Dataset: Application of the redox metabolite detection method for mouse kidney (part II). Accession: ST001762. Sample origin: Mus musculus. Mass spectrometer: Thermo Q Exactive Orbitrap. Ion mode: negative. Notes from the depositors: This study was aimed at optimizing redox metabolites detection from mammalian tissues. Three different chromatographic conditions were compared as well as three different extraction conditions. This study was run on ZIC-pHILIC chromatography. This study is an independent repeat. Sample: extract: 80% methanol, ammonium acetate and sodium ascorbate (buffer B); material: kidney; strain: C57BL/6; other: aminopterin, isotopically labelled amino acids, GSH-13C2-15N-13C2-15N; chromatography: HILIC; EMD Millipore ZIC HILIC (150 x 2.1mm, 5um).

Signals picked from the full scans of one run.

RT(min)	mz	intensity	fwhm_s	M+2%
4.75	202.036	8.1e5	25	-
4.77	164.072	1.1e7	9	-
4.80	448.104	2.0e6	16	-
4.82	89.025	3.3e6	4	-
4.85	112.023	2.2e6	15	-
4.87	306.058	8.0e6	26	2
4.87	243.062	6.1e6	20	1
4.87	487.132	3.6e6	15	-
4.87	265.044	2.8e6	21	-
4.87	279.039	1.5e6	19	32
4.90	89.024	2.3e7	4	-
4.90	164.072	1.5e7	15	-
4.90	103.040	5.9e6	18	-
4.90	408.142	1.3e6	17	-
4.90	174.099	1.2e6	21	-
4.92	111.020	4.9e7	22	-
4.92	94.981	9.7e6	16	-
4.97	135.031	6.3e6	6	-
4.97	143.108	9.2e5	103	-
5.00	341.080	8.8e5	13	-
5.04	89.025	2.1e8	6	-
5.09	444.090	4.7e6	16	3
5.09	199.038	8.7e5	25	-
5.11	379.101	2.7e6	14	-
5.14	89.024	3.5e8	9	-
5.19	89.022	2.5e6	13	-
5.19	156.030	2.0e6	22	-
5.19	124.004	7.4e5	22	-
5.22	200.020	1.1e7	25	-
5.24	189.058	8.3e5	19	-
5.27	89.024	4.1e8	9	1
5.27	135.031	5.9e7	22	-
5.27	293.052	3.2e6	18	-
5.27	221.012	2.9e6	2	-
5.27	91.040	1.4e6	21	-
5.29	157.013	4.0e6	25	-
5.29	360.072	1.2e6	22	-
5.31	187.042	2.0e7	21	1
5.31	186.046	5.2e6	21	34
5.31	136.028	9.6e5	19	-
